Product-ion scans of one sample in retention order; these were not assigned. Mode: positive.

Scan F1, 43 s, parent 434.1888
(434.1900;100) | (392.1816;16) | (127.0845;12) | (345.8115;10) | (376.0213;9) | (325.1442;8) | (355.2655;8) | (249.0558;8) | (302.0367;7) | (298.9886;7) | (431.2417;6) | (112.9559;6) | (251.1882;6) | (278.9493;6) | (201.0659;6) | (258.0821;6) | (264.1266;6) | (374.1713;6) | (195.0707;6) | (211.9771;6) | (225.1147;6) | (264.0864;6) | (285.2637;6) | (115.1217;5) | (233.0412;5) | (271.9439;5) | (289.1640;5) | (117.0509;5) | (138.0767;5) | (159.0569;5) | (169.0972;5) | (183.0975;5) | (432.2654;5) | (166.0817;5) | (302.9820;5) | (337.1962;5)

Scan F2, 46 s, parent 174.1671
(86.0973;100) | (103.1217;46) | (156.1419;46) | (127.0661;23) | (88.0765;22) | (155.1018;20) | (149.9436;18) | (104.0090;15) | (97.0613;13)

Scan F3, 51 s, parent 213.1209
(195.1230;100) | (213.1190;33) | (89.0575;30) | (177.1103;30) | (196.1259;19) | (181.0471;15) | (114.0889;12) | (116.0686;11) | (134.0870;10) | (202.9986;10) | (195.0752;9) | (108.9605;8) | (197.9804;8) | (203.1247;8) | (133.0826;8) | (167.1195;7) | (139.0891;6) | (131.9886;6) | (166.0836;6) | (159.0932;5)

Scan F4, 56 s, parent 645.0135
(645.0201;100) | (192.1007;78) | (485.7304;65) | (99.0771;56) | (258.0098;56) | (453.9558;56) | (457.0126;56) | (404.9305;54) | (248.8839;50) | (197.0724;46) | (335.0697;46) | (527.5355;46) | (360.0962;44) | (434.9417;44) | (495.1783;44) | (170.9422;43) | (252.9258;43) | (217.1053;41) | (580.9675;41) | (591.0569;41) | (395.9696;37) | (520.9454;37) | (603.7560;35) | (642.0303;35) | (476.0141;33) | (571.9545;31) | (253.0631;30) | (323.0830;30) | (356.1763;30) | (546.9891;30)

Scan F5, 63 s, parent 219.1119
(217.1014;100) | (219.1081;51) | (186.9277;16) | (128.9884;15) | (130.1732;12) | (193.0638;12) | (174.0920;12) | (149.0034;11) | (178.9211;8) | (202.0918;8)

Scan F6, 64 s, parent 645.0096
(645.0167;100) | (341.9530;31) | (557.9877;27) | (541.0904;25) | (569.4926;25) | (531.0831;19) | (467.2262;18) | (147.0625;18) | (642.9462;16) | (514.9261;15) | (563.4542;15) | (601.9568;15) | (404.0246;15) | (577.1986;14) | (431.0434;13) | (464.4626;13) | (487.9627;13) | (597.2079;13) | (628.2411;13) | (193.0380;13) | (460.9687;13) | (418.9832;12) | (540.7342;12) | (549.6462;11) | (235.9817;11) | (357.0266;11) | (554.1131;11) | (603.1008;11) | (368.0075;10) | (415.1132;10)

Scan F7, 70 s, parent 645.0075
(645.0161;100) | (345.0100;53) | (351.9425;51) | (470.9474;48) | (549.0201;47) | (554.4648;47) | (423.8369;46) | (538.0076;44) | (294.9076;40) | (383.9221;38) | (290.1285;31) | (235.1357;30) | (569.0287;30) | (406.2923;28) | (352.9408;27) | (424.9742;27) | (336.9716;26) | (292.9561;25) | (487.1226;25) | (554.8953;25) | (557.9598;23) | (584.0681;23) | (384.4706;22) | (434.7064;22) | (492.8999;22)

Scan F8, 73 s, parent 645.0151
(645.0155;100) | (641.5103;64) | (148.0446;44) | (471.5310;40) | (318.9615;36) | (530.9566;34) | (599.4058;30) | (616.0320;30) | (541.4617;27) | (461.9157;24) | (530.0526;24) | (550.5976;24) | (258.0214;22) | (543.0837;22) | (576.0907;22) | (601.4557;22) | (509.1278;20) | (247.9308;19) | (534.9391;19) | (643.1882;19)

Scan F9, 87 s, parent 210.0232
(139.0278;100) | (207.9776;96) | (164.0697;89) | (201.8628;89) | (193.1056;63)

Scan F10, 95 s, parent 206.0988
(188.0710;100) | (146.0601;60) | (189.0715;18) | (118.0624;12) | (144.0796;11) | (170.0651;11) | (115.0555;10) | (132.0727;5) | (147.0621;4) | (171.0618;4) | (159.0914;4) | (116.0575;3) | (128.0667;3) | (131.0670;3) | (181.9507;3) | (160.0953;2)

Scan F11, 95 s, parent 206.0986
(188.0698;100) | (146.0600;52) | (118.0654;18) | (144.0818;14) | (132.0817;11) | (159.0887;9) | (189.0726;9) | (93.0856;5) | (107.0470;5) | (159.0500;5) | (147.0628;4) | (149.1327;4) | (177.0903;4) | (142.0627;3) | (143.0725;3) | (143.9969;3) | (145.0841;3) | (117.0556;3) | (141.9771;3) | (155.0105;3) | (163.0722;2)

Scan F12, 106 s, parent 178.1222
(178.1234;100) | (119.0437;23) | (175.0473;10) | (149.0119;9) | (86.9766;5)

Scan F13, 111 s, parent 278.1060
(276.1135;100) | (259.1128;45) | (149.1147;22) | (230.0799;18) | (140.9926;17) | (261.2094;16) | (85.0825;16) | (147.0603;15) | (260.0746;15) | (149.0209;14) | (275.1110;14) | (228.9033;13) | (188.0797;13) | (130.9773;12) | (159.0902;12) | (213.9241;12) | (228.0998;12) | (159.0657;12) | (225.0036;12) | (116.9878;11) | (135.0575;11) | (231.0884;11) | (156.0782;10) | (251.0762;10) | (254.9481;10) | (186.0890;8)

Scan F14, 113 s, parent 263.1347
(261.1303;100) | (263.1353;40) | (254.1405;3) | (172.2249;3) | (141.1018;3) | (163.0353;3) | (261.1758;2) | (209.1653;2) | (260.7713;2) | (130.1231;2) | (172.9498;2) | (196.9521;1) | (207.0806;1) | (247.1097;1) | (135.0892;1) | (149.0144;1) | (178.0924;1) | (193.0656;1) | (197.0913;1) | (239.0162;1) | (245.0696;1) | (107.0452;1)

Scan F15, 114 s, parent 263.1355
(261.1304;100) | (263.1336;28) | (77.8795;2) | (181.0572;2) | (193.0606;1) | (133.0817;1) | (134.0959;1) | (141.0087;1) | (185.0622;1) | (203.0506;1)

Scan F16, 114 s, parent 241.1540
(89.0587;100) | (134.0882;52) | (90.0632;50) | (133.0880;47) | (239.1464;27) | (91.0655;23) | (178.1151;19) | (151.0730;13) | (163.0323;11) | (74.9298;11) | (152.0995;11) | (126.0578;10) | (224.1219;9) | (125.0239;9) | (98.0711;8) | (120.0831;8) | (197.9522;8) | (195.1156;8) | (107.0713;7) | (99.0462;7) | (222.1381;7) | (196.0589;5)

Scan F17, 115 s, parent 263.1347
(261.1295;100) | (263.1361;24) | (211.0597;2) | (136.0419;2) | (221.0716;2) | (126.1092;2) | (134.0984;2) | (238.0697;2) | (221.0444;1) | (182.0563;1) | (245.0907;1) | (193.0686;1) | (249.0349;1) | (259.0670;1) | (260.3091;1) | (244.9304;1)

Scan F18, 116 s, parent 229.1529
(116.0699;100) | (229.1512;60) | (86.0972;39) | (128.9511;15) | (181.9611;12) | (204.9618;9) | (187.0570;6) | (178.0692;6) | (187.9655;5) | (199.7965;5) | (154.9419;5) | (174.0130;5) | (142.9656;4) | (146.9518;4) | (163.9455;4) | (149.0134;4) | (131.9639;4) | (186.9505;4) | (114.0539;4) | (207.0477;3) | (186.9286;3)

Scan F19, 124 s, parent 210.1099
(210.1116;100) | (103.0741;14) | (96.0430;10) | (186.1066;10) | (89.0406;9) | (89.0592;9) | (163.0533;8) | (120.0817;8) | (165.1042;7) | (133.0833;6) | (176.1084;6) | (110.0590;6) | (184.9641;6) | (146.0081;5) | (131.0456;5) | (151.0721;5) | (151.1130;4) | (157.0634;4) | (132.0723;4)

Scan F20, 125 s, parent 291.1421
(291.1398;100) | (259.1136;42) | (136.0773;13) | (121.0291;12) | (289.0490;12) | (170.0651;11) | (258.1029;11) | (140.1466;10) | (150.0919;10) | (155.0030;10) | (103.0336;10) | (112.0826;10) | (245.1227;10) | (175.1098;9) | (237.9021;9) | (229.1398;9) | (244.1155;9) | (232.1442;8) | (252.0092;8) | (185.0640;8) | (250.0291;8) | (87.0412;7) | (144.1376;7) | (157.0108;7) | (200.0744;7) | (154.0337;7) | (240.7441;7) | (87.0058;7) | (175.0809;6) | (246.1646;6) | (250.1824;6) | (264.0005;6) | (102.9682;6) | (273.0706;6) | (248.1414;5)

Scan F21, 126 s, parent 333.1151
(333.1178;100) | (331.1620;18) | (218.1291;13) | (317.1522;12) | (331.1021;11) | (128.1107;11) | (255.0882;11) | (175.0816;10) | (193.0549;10) | (223.0875;10) | (226.1138;9) | (237.1239;9) | (277.1233;9) | (112.1142;9) | (150.0279;9) | (188.1279;9) | (191.1089;9) | (185.0481;8) | (246.0037;8) | (276.1370;8) | (200.0814;8) | (289.0791;7) | (128.8702;7) | (212.0530;7) | (220.0469;7) | (317.1185;7) | (227.2084;6) | (239.0567;6) | (286.0233;6)

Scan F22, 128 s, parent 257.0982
(257.0992;100) | (89.0601;12) | (159.0566;9) | (161.0202;8) | (175.0686;7) | (224.0214;6) | (233.0045;6) | (252.9403;6) | (188.9664;6) | (131.0988;5) | (151.0643;5) | (238.1067;5) | (239.1199;5) | (239.1451;5) | (200.0936;5) | (212.0721;4)

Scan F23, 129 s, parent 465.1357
(465.1331;100) | (180.0451;10) | (429.0670;9) | (462.1972;8) | (431.0428;8) | (215.0638;8) | (367.1412;8) | (420.1348;8) | (194.0892;7) | (321.0009;7) | (197.0738;7) | (424.0665;7) | (188.1002;7) | (273.0487;7) | (334.9265;7) | (239.1274;6) | (314.9896;6) | (341.1770;6) | (305.1004;6) | (84.0807;6) | (133.0774;6) | (145.1333;6) | (195.0597;6) | (256.0526;6) | (341.1557;6) | (315.1365;5) | (207.0606;5) | (462.7085;5) | (118.0834;5) | (237.0536;5) | (322.1694;5) | (336.1870;5) | (251.0978;5) | (299.0472;5) | (385.9733;5) | (448.1063;5)

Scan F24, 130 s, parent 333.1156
(333.1151;100) | (275.1000;5) | (316.8807;5) | (133.0979;4) | (116.0697;4) | (207.0627;4) | (171.1098;4) | (204.0641;4) | (317.1201;4) | (231.0861;3) | (287.9991;3) | (289.0883;3) | (86.0962;3) | (223.0026;3) | (222.0200;3) | (158.1200;3) | (129.9732;3) | (175.9913;3) | (208.0956;3) | (251.1327;3) | (302.1518;3) | (151.1142;3) | (167.0491;3) | (183.0772;3) | (198.0788;3) | (258.1114;3) | (217.1022;3) | (266.1273;3) | (209.1078;3) | (285.1650;3) | (315.7472;3) | (156.0184;2) | (216.0403;2) | (97.0743;2) | (247.0844;2) | (250.0885;2)

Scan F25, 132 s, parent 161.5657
(139.0499;100) | (148.0567;65) | (126.0440;51) | (145.0170;25) | (119.0017;18) | (137.0079;15) | (135.0454;11) | (126.9602;9) | (113.0326;8) | (127.0466;7) | (139.0106;7) | (125.9642;6) | (117.0356;5) | (82.9714;5) | (141.0460;4)

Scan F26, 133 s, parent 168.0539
(168.0535;100) | (139.0514;14) | (126.0453;7) | (148.0551;4) | (135.0484;3) | (147.0387;2) | (114.9737;2) | (125.9841;2) | (133.0165;2) | (143.9963;2) | (153.1725;2) | (155.0495;2) | (137.0126;2) | (124.0467;1) | (84.9583;1) | (113.0366;1) | (150.9912;1) | (124.9495;1) | (145.0151;1) | (151.0492;1) | (132.9319;1) | (118.9984;1)

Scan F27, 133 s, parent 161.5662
(148.0583;100) | (139.0480;95) | (126.0433;52) | (145.0150;21) | (135.0485;18) | (113.0356;16) | (100.9913;15) | (141.0484;15) | (119.0749;13) | (100.0279;11) | (146.0212;9) | (117.0396;7)

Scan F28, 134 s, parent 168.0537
(168.0539;100) | (139.0520;29) | (126.0421;15) | (148.0575;13) | (122.0410;8) | (163.0283;7) | (114.9683;6) | (146.0445;5) | (115.0084;5) | (84.9590;4) | (157.0169;4) | (133.0326;4) | (145.0421;4) | (125.9873;3) | (134.0253;3) | (155.0416;3) | (100.9927;3) | (133.1023;3) | (164.0343;3) | (143.9995;3) | (159.0289;3) | (138.9814;2) | (111.0676;2)

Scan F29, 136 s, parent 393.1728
(393.1714;100) | (335.1617;12) | (303.1381;9) | (391.1945;9) | (391.2781;8) | (103.0586;7) | (391.1496;7) | (358.8810;7) | (309.1953;6) | (380.9665;6) | (334.9774;5) | (139.0358;5) | (209.0804;5) | (264.2088;5) | (198.1096;5) | (234.1294;5) | (257.0763;5) | (266.1037;5) | (377.2966;5) | (180.0979;5) | (263.0758;5) | (374.1217;5) | (383.0471;5) | (303.1038;4) | (343.1725;4) | (391.1111;4) | (349.2472;4) | (353.0751;4) | (389.1579;4) | (155.0698;4) | (204.1125;4) | (224.9272;4) | (236.0918;4) | (267.0518;4) | (334.0182;4) | (359.1668;4)

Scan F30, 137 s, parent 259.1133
(259.1140;100) | (214.1368;12) | (174.9655;9) | (127.9816;8) | (203.0889;7) | (188.0924;6) | (224.1597;6) | (229.1417;6) | (253.1099;6) | (242.1676;6) | (185.9911;6) | (128.0675;5) | (131.0874;5)

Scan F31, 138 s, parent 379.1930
(379.1936;100) | (377.1388;18) | (333.1180;3) | (276.1286;3) | (227.1932;2) | (303.0987;2) | (192.0707;2) | (148.0455;2) | (229.1277;2) | (239.1588;2) | (101.0192;2) | (290.0788;2) | (231.1385;2) | (357.6701;2) | (361.1001;2) | (166.0979;2) | (271.3302;2) | (336.1613;2) | (337.0747;2) | (257.1454;2) | (261.1906;2) | (116.0692;2) | (218.0989;2) | (246.1011;2) | (251.7282;2) | (342.0934;2) | (153.1036;2) | (229.9866;2) | (293.0889;2) | (361.1472;2) | (145.0977;2) | (230.1647;2) | (128.1049;2) | (253.0907;2) | (260.0175;2) | (269.0905;2)

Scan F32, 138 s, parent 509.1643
(509.1681;100) | (507.1270;16) | (243.1182;10) | (265.1538;9) | (272.1146;9) | (167.0869;9) | (198.0852;8) | (483.3813;8) | (231.0677;8) | (394.1760;8) | (171.9527;8) | (256.1463;8) | (288.0872;8) | (349.1849;8) | (148.1120;7) | (209.1040;7) | (257.1152;7) | (429.1122;7) | (488.2631;7) | (507.2336;7) | (89.0583;7) | (232.1471;7) | (237.0912;7) | (253.0567;6) | (419.1210;6) | (117.0722;6) | (206.0925;6) | (393.2143;6) | (327.1729;6) | (97.0291;6) | (188.0294;6) | (195.0614;6) | (372.1989;6) | (429.1692;6) | (430.1922;6) | (506.1456;6)

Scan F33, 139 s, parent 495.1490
(495.1480;100) | (375.1984;34) | (493.2265;24) | (493.1725;11) | (493.1318;9) | (333.1878;9) | (190.9348;7) | (367.0640;7) | (465.3068;7) | (408.0950;7) | (113.0560;7) | (221.0808;7) | (208.0588;7) | (335.0998;7) | (136.0775;6) | (247.1492;6) | (415.7491;6) | (213.0763;5) | (156.0709;5) | (159.0944;5) | (211.0585;5) | (235.1401;5) | (246.1116;5) | (349.1709;5) | (356.1755;5) | (127.0333;5) | (152.0339;5) | (219.1113;5) | (366.1248;5) | (426.0138;5) | (457.1061;5) | (479.0711;5) | (277.0373;5) | (432.0544;5) | (243.1196;5) | (316.0992;5)

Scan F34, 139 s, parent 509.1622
(509.1660;100) | (239.0841;18) | (413.4791;12) | (253.0957;11) | (507.2586;9) | (471.2050;9) | (489.1609;9) | (269.0755;8) | (227.0856;8) | (243.1067;8) | (463.1759;8) | (107.0844;7) | (179.1100;7) | (250.0864;7) | (289.1891;7) | (332.1228;7) | (386.1356;7) | (467.3344;7) | (175.0721;7) | (219.1006;7) | (222.0866;7) | (474.1670;7) | (131.0027;6) | (191.0889;6) | (506.1931;6) | (200.1199;6) | (237.0971;6) | (269.1543;6) | (128.0629;6) | (177.0476;6) | (503.7857;6) | (124.0392;6) | (146.0948;6) | (257.1337;6) | (322.2219;6) | (305.1505;5)

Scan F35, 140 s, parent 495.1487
(495.1472;100) | (493.2238;16) | (435.1404;6) | (337.2021;5) | (324.1096;5) | (263.1267;4) | (175.1453;4) | (394.2029;4) | (228.0655;4) | (481.2087;4) | (127.0730;4) | (298.0984;4) | (492.1750;4) | (493.1692;4) | (311.1154;4) | (140.1197;4) | (142.9373;4) | (156.0688;4) | (343.1394;3) | (447.0985;3) | (449.0930;3) | (492.2031;3) | (281.0976;3) | (170.0802;3) | (311.1901;3) | (415.1832;3) | (270.0011;3) | (265.1509;3) | (279.8096;3) | (369.0150;3) | (405.1746;3) | (175.1225;3) | (292.9886;3) | (375.2021;3) | (453.0908;3) | (127.0376;3)

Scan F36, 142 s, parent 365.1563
(363.1619;100) | (365.1568;44) | (305.1541;8) | (306.1561;2)

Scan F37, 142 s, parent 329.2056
(89.0595;100) | (133.0851;99) | (327.2005;87) | (177.1111;39) | (134.0892;10) | (239.1481;8) | (221.1363;8) | (283.1740;7) | (90.0625;7) | (329.2052;5) | (178.1151;5) | (87.0430;3) | (195.1225;3) | (284.1754;2) | (135.0881;2) | (91.0743;1) | (265.1643;1) | (107.0685;1) | (309.1919;1)

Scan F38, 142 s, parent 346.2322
(327.2003;100) | (89.0595;48) | (133.0853;46) | (328.2033;29) | (177.1115;18) | (183.0784;6) | (239.1471;6) | (329.2056;5) | (344.2279;5) | (134.0891;4) | (283.1730;4) | (90.0635;3) | (221.1369;2) | (178.1140;2) | (107.0720;1) | (195.1217;1) | (222.1421;1)

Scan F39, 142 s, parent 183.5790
(161.0640;100) | (148.0554;21) | (139.0520;20) | (163.0255;18) | (126.0428;17) | (145.0164;10) | (181.0354;7) | (143.0026;6) | (159.9686;5) | (123.0316;5) | (100.9924;5) | (131.9734;5) | (97.9674;4) | (100.0280;3) | (177.9821;3) | (155.0422;3) | (115.9811;3) | (113.0322;2) | (163.1513;2)

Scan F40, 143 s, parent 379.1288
(379.1292;100) | (377.1403;61) | (277.0951;13) | (189.0427;7) | (207.0480;6) | (233.0699;6) | (321.1166;6) | (251.0782;4) | (204.0051;4) | (252.0805;4) | (183.0766;4) | (319.1380;3) | (179.0001;3) | (181.0323;3) | (267.0955;3) | (321.1811;3) | (116.0725;3) | (309.1178;3) | (159.0320;2) | (249.0547;2) | (129.1013;2) | (292.0981;2) | (248.8148;2) | (177.0410;2) | (145.0159;2) | (235.0615;2) | (248.0312;2) | (106.0746;2) | (174.0942;2) | (158.0257;2) | (212.0706;2) | (221.0707;2) | (225.0655;2) | (247.0385;2) | (265.0928;2) | (280.0830;2)

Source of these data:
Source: Homo sapiens
Instrument: maXis impact HD
Study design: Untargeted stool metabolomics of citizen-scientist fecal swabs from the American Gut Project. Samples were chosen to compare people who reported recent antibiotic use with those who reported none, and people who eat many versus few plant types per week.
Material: stool (fecal swab)
Extract: 90% ethanol-water
Method: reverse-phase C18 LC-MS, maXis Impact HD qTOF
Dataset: American Gut Phase 1 - Metabolomics
Keywords: human, stool, fecal, metabolome
